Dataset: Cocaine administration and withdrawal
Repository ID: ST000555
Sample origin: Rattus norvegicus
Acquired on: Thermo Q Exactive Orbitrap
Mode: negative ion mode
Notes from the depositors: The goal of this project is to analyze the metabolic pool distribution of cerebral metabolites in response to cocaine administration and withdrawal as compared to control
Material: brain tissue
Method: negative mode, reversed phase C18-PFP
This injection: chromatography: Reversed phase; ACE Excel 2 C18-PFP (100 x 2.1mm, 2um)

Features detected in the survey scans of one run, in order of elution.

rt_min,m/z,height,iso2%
5.47,85.0,3.9e4,-
5.47,372.9,3.6e4,-
5.47,762.4,3.3e4,-
5.47,864.3,3.1e4,-
5.47,942.8,2.6e4,-
5.47,87.0,2.2e4,-
5.47,503.3,2.2e4,-
5.47,809.5,2.1e4,-
5.48,577.2,3.7e4,-
5.48,903.5,3.5e4,-
5.48,925.8,3.2e4,-
5.48,602.8,3.1e4,-
5.48,798.8,2.7e4,-
5.48,143.1,2.4e4,-
5.48,687.6,2.3e4,-
5.48,441.5,1.6e4,-
5.48,639.0,1.4e4,-
5.48,999.8,1.1e4,-
5.48,297.3,3.5e4,-
5.48,668.4,2.7e4,-
5.48,277.2,2.7e4,-
5.48,856.1,2.2e4,-
5.48,391.3,1.9e4,-
5.49,885.5,1.8e4,-
5.49,241.3,1.3e4,-
5.49,806.5,9.6e3,-
5.49,754.6,8.4e3,-
5.49,629.5,5.8e3,-
5.50,427.0,3.0e4,-
5.50,301.4,2.4e4,-
5.50,621.7,2.1e4,-
5.50,167.1,1.3e4,-
5.50,251.4,9.8e3,-
5.50,151.2,7.3e3,-
5.50,749.7,5.7e3,-
5.51,902.3,3.2e4,-
5.51,884.0,2.6e4,-
5.51,480.4,1.6e4,-
5.51,853.4,1.5e4,-
5.51,406.9,1.3e4,-
5.51,145.1,1.1e4,-
5.51,796.7,1.1e4,-
5.51,675.0,8.7e3,-
5.51,966.6,7.5e3,-
5.51,461.4,5.8e3,-
5.51,878.2,3.9e4,-
5.51,865.3,1.9e4,-
5.51,672.6,1.9e4,-
5.51,959.0,1.3e4,-
5.51,960.7,1.1e4,-
5.51,797.6,9.5e3,-
5.51,941.8,9.3e3,-
5.51,566.6,7.9e3,-
5.51,596.4,6.9e3,-
5.52,789.6,2.7e4,-
5.52,846.8,2.7e4,-
5.52,533.9,1.8e4,-
5.52,221.2,1.5e4,-
5.52,164.2,1.3e4,-
5.52,982.3,1.3e4,-
5.52,635.7,1.1e4,-
5.52,993.5,9.5e3,-
5.52,690.3,9.4e3,-
5.52,838.7,9.1e3,-
5.52,138.0,6.4e3,-
5.52,899.9,3.0e4,-
5.52,931.9,2.9e4,-
5.52,658.8,2.0e4,-
5.52,630.6,1.8e4,-
5.52,918.5,1.3e4,-
5.52,912.6,1.3e4,-
5.52,575.8,1.3e4,-
5.52,923.6,1.1e4,-
5.52,703.6,1.1e4,-
5.52,584.7,9.6e3,-
5.52,948.1,9.3e3,-
5.52,373.4,8.6e3,-
5.52,804.3,7.9e3,-
5.52,604.5,7.8e3,-
5.52,701.9,7.5e3,-
5.52,927.8,7.0e3,-
5.52,407.6,6.1e3,-
5.53,533.0,2.0e4,-
5.53,910.2,1.5e4,-
5.53,852.5,1.2e4,-
5.53,914.3,1.2e4,-
5.53,237.2,9.4e3,-
5.53,121.1,9.2e3,-
5.53,843.9,9.1e3,-
5.54,956.7,3.4e4,-
5.54,978.6,1.9e4,-
5.54,869.4,1.5e4,-
5.54,89.1,1.3e4,-
5.54,693.5,1.2e4,-
5.54,813.6,9.4e3,-
5.54,924.0,9.1e3,-
5.54,625.5,7.8e3,-
5.54,745.0,7.6e3,-
5.54,783.7,7.5e3,-
5.54,369.3,7.2e3,-
5.54,348.6,7.2e3,-
5.54,656.6,6.8e3,-
5.54,435.5,5.8e3,-
5.54,974.3,5.7e3,-
5.54,382.2,2.4e4,-
5.54,959.9,2.4e4,-
5.54,979.0,2.1e4,-
5.54,372.3,1.6e4,-
5.54,809.8,1.4e4,-
5.54,892.0,1.4e4,-
5.54,438.6,1.1e4,-
5.54,881.9,1.1e4,-
5.54,601.8,9.4e3,-
5.54,921.6,9.0e3,-
5.54,595.1,7.8e3,-
5.54,998.8,7.0e3,-
5.54,366.4,6.4e3,-
5.54,740.7,5.8e3,-
5.55,897.3,3.0e4,-
5.55,957.1,2.3e4,-
5.55,651.4,1.9e4,-
5.55,859.5,1.8e4,-
5.55,932.7,1.8e4,-
5.55,943.2,1.6e4,-
5.55,800.6,1.2e4,-
5.55,383.3,1.2e4,-
5.55,396.9,1.2e4,-
5.55,439.4,1.1e4,-
5.55,701.5,1.0e4,-
5.55,945.2,9.8e3,-
5.55,907.7,8.4e3,-
5.55,763.7,7.8e3,-
5.55,989.6,6.9e3,-
5.55,706.5,5.7e3,-
5.56,827.6,1.9e4,-
5.56,583.6,1.7e4,-
5.56,773.6,1.7e4,-
5.56,980.8,1.3e4,-
5.56,650.0,1.2e4,-
5.56,803.8,1.1e4,-
5.56,340.3,1.1e4,-
5.56,937.7,1.0e4,-
5.56,931.1,8.2e3,-
5.57,885.2,2.0e4,-
5.57,227.2,9.6e3,-
5.57,351.3,3.7e4,-
5.57,433.3,2.5e4,-
5.57,394.4,2.4e4,-
5.57,591.7,2.0e4,-
5.57,913.3,1.9e4,-
5.57,904.6,1.8e4,-
5.57,225.2,1.8e4,-
5.57,953.2,1.8e4,-
5.57,843.5,1.7e4,-
5.57,880.1,1.6e4,-
5.57,623.2,1.5e4,-
5.57,335.2,1.4e4,-
5.57,271.3,1.4e4,-
5.57,731.9,1.2e4,-
5.57,970.5,9.8e3,-
5.57,715.5,9.4e3,-
5.57,925.1,8.5e3,-
5.57,448.7,7.6e3,-
5.58,416.4,3.8e4,17
5.58,613.7,2.8e4,-
5.58,957.8,2.8e4,-
5.58,402.4,2.5e4,-
5.58,663.6,2.4e4,-
5.58,129.0,2.0e4,-
5.58,95.0,1.8e4,-
5.58,113.0,1.5e4,-
5.58,277.2,1.5e4,-
5.58,534.4,1.5e4,-
5.58,953.7,1.4e4,-
5.58,893.9,1.2e4,-
5.58,141.1,1.1e4,-
5.58,429.3,1.0e4,-
5.58,273.2,1.0e4,-
5.58,389.4,8.7e3,-
5.58,576.4,8.0e3,-
5.58,817.9,7.0e3,-
5.58,699.8,6.9e3,-
5.58,784.9,6.1e3,-
5.58,704.5,5.9e3,-
5.59,650.6,4.0e4,-
5.59,664.7,3.9e4,-
5.59,726.7,3.7e4,-
5.59,764.5,3.3e4,-
5.59,811.7,3.1e4,-
5.59,409.4,2.9e4,-
5.59,966.7,2.6e4,-
5.59,896.5,2.4e4,-
5.59,851.6,2.4e4,-
5.59,870.8,2.1e4,-
5.59,942.2,1.8e4,-
5.59,670.4,1.6e4,-
5.59,652.8,1.5e4,-
5.59,723.4,1.3e4,-
5.59,691.7,1.3e4,-
5.59,405.8,1.2e4,-
5.59,587.9,1.1e4,-
5.59,579.6,1.1e4,-
5.59,159.0,1.0e4,-
5.59,327.4,1.0e4,-
5.59,398.3,8.6e3,-
5.59,991.8,6.9e3,-
5.59,632.6,3.5e4,-
5.59,714.5,2.1e4,-
5.59,627.3,2.0e4,-
5.59,853.7,1.9e4,-
5.59,474.6,1.8e4,-
5.59,431.2,1.7e4,-
5.59,667.8,1.4e4,-
5.59,512.2,1.4e4,-
5.59,938.8,1.3e4,-
5.59,668.6,1.2e4,-
5.59,710.5,9.5e3,-
5.59,967.3,9.3e3,-
5.60,721.8,2.6e4,-
5.60,731.4,2.4e4,-
5.60,391.4,1.8e4,-
5.60,774.6,1.4e4,-
5.60,943.6,1.3e4,-
5.60,781.6,9.8e3,-
5.60,314.4,5.9e3,-
5.60,529.0,5.6e3,-
5.60,681.6,5.4e3,-
5.60,151.2,5.4e3,-
5.61,509.6,3.6e4,-
5.61,826.6,3.2e4,-
5.61,334.3,2.9e4,-
5.61,382.3,2.2e4,-
5.61,447.5,2.1e4,-
5.61,506.5,2.0e4,-
5.61,415.6,2.0e4,-
5.61,792.8,1.8e4,-
5.61,367.5,1.7e4,-
5.61,523.4,1.7e4,-
5.61,865.3,1.6e4,-
5.61,303.4,1.6e4,-
5.61,171.1,1.6e4,-
5.61,467.3,1.6e4,-
5.61,729.3,1.6e4,-
5.61,401.3,1.5e4,-
5.61,352.4,1.5e4,-
5.61,843.9,1.4e4,-
5.61,683.2,1.4e4,-
5.61,751.6,1.4e4,-
5.61,801.2,1.3e4,-
5.61,949.9,1.1e4,-
5.61,277.3,1.1e4,-
5.61,536.5,1.0e4,-
5.61,397.2,1.0e4,-
5.61,702.7,1.0e4,-
5.61,586.3,9.9e3,-
5.61,656.7,9.7e3,-
5.61,766.6,9.5e3,-
5.61,785.8,9.1e3,-
5.61,999.8,8.9e3,-
5.61,605.0,8.6e3,-
5.61,920.8,7.1e3,-
5.61,161.1,6.3e3,-
5.61,298.7,6.1e3,-
5.61,980.5,3.0e4,-
5.61,905.4,2.9e4,-
5.61,554.3,2.9e4,-
5.61,658.6,2.6e4,-
5.61,589.7,2.5e4,-
5.61,959.7,2.3e4,-
5.61,829.8,2.3e4,-
5.61,249.2,2.3e4,-
5.61,791.6,2.1e4,-
5.61,908.3,2.1e4,-
5.61,461.5,1.9e4,-
5.61,730.8,1.9e4,-
5.61,452.4,1.7e4,-
5.61,870.4,1.6e4,-
5.61,323.3,1.6e4,-
5.61,824.5,1.6e4,-
5.61,869.0,1.3e4,-
5.61,744.3,1.2e4,-
5.61,655.6,1.2e4,-
5.61,169.1,9.8e3,-
5.61,373.4,9.5e3,-
5.61,700.9,9.4e3,-
5.61,341.4,9.3e3,-
5.61,503.7,8.7e3,-
5.61,450.8,7.4e3,-
5.62,686.5,3.7e4,-
5.62,631.8,2.8e4,-
5.62,184.1,2.7e4,-
5.62,347.4,2.7e4,-
5.62,727.7,2.5e4,-
5.62,913.3,2.1e4,-
5.62,846.6,1.9e4,-
5.62,464.4,1.8e4,-
5.62,700.6,1.8e4,-
5.62,945.8,1.6e4,-
5.62,852.8,1.6e4,-
5.62,996.4,1.6e4,-
5.62,481.4,1.5e4,-
5.62,935.4,1.5e4,-
5.62,369.1,1.3e4,-
5.62,671.8,1.1e4,-
5.62,411.5,8.0e3,-
5.62,641.2,7.9e3,-
5.62,243.1,5.7e3,-
5.63,957.9,3.3e4,-
5.63,884.4,2.9e4,-
5.63,911.2,2.2e4,-
5.63,673.6,1.7e4,-
5.63,926.3,1.6e4,-
5.63,868.3,1.4e4,-
5.63,893.3,1.3e4,-
5.63,684.6,1.2e4,-
5.63,746.5,1.1e4,-
5.63,326.2,1.1e4,-
5.63,986.9,1.1e4,-
5.63,547.5,8.8e3,-
5.63,406.4,8.5e3,-
5.63,814.8,8.0e3,-
5.63,951.5,7.9e3,-
5.63,410.4,7.6e3,-
5.63,105.0,7.2e3,-
5.63,374.4,6.3e3,-
5.63,454.4,6.3e3,-
5.63,578.1,3.7e4,-
5.63,591.9,3.4e4,14
5.63,993.2,2.9e4,-
5.63,970.1,1.3e4,-
5.63,821.0,7.4e3,-
5.63,575.5,6.3e3,-
5.63,548.3,6.2e3,-
5.63,250.3,5.8e3,-
5.64,916.1,2.0e4,-
5.64,460.5,1.1e4,-
5.64,667.4,1.0e4,-
5.64,965.8,9.5e3,-
5.64,934.5,8.5e3,-
5.64,678.5,7.6e3,-
5.64,488.6,6.0e3,-
5.65,978.7,3.2e4,-
5.65,939.2,1.3e4,-
5.65,661.6,1.3e4,-
5.65,920.5,1.2e4,-
5.65,784.6,1.0e4,-
5.65,945.0,1.0e4,-
5.65,914.3,8.6e3,-
5.65,923.7,5.7e3,-
5.65,958.8,1.7e4,-
5.65,871.8,1.2e4,-
5.65,405.6,1.1e4,-
5.65,666.8,1.0e4,-
5.65,982.2,9.9e3,-
5.65,977.7,9.9e3,-
5.65,455.3,9.6e3,-
5.65,954.0,8.2e3,-
5.65,814.0,7.9e3,-
5.65,750.6,7.3e3,-
5.65,746.7,5.7e3,-
5.65,264.3,5.4e3,-
5.66,901.4,2.9e4,-
5.66,282.4,1.6e4,-
5.66,473.3,1.5e4,-
5.66,620.6,1.5e4,-
5.66,918.2,1.4e4,-
5.66,324.5,1.4e4,-
5.66,183.1,1.2e4,-
5.66,355.2,1.2e4,-
5.66,838.6,1.2e4,-
5.66,621.6,1.1e4,-
5.66,502.4,9.6e3,-
5.66,377.0,6.9e3,-
5.66,271.3,5.5e3,-
5.67,295.4,4.0e4,-
5.67,219.2,3.5e4,-
5.67,257.3,2.3e4,-
5.67,771.7,1.7e4,-
5.67,213.2,1.6e4,-
5.67,933.6,1.3e4,-
5.67,289.3,1.3e4,-
5.67,915.1,1.1e4,-
5.67,927.7,8.9e3,-
5.67,348.5,8.1e3,-
5.67,349.3,8.0e3,-
5.67,708.6,6.3e3,-
5.67,570.1,6.2e3,-
5.67,487.5,6.1e3,-
5.67,306.3,6.1e3,-
5.67,543.5,6.0e3,-
5.67,500.3,6.0e3,-
5.67,817.9,1.2e4,-
5.67,510.6,9.3e3,-
5.67,948.5,7.4e3,-
5.67,975.1,7.0e3,-
5.67,413.3,5.4e3,-
5.68,834.9,3.9e4,-
5.68,979.4,2.6e4,-
5.68,638.3,1.3e4,-
5.68,955.2,1.2e4,-
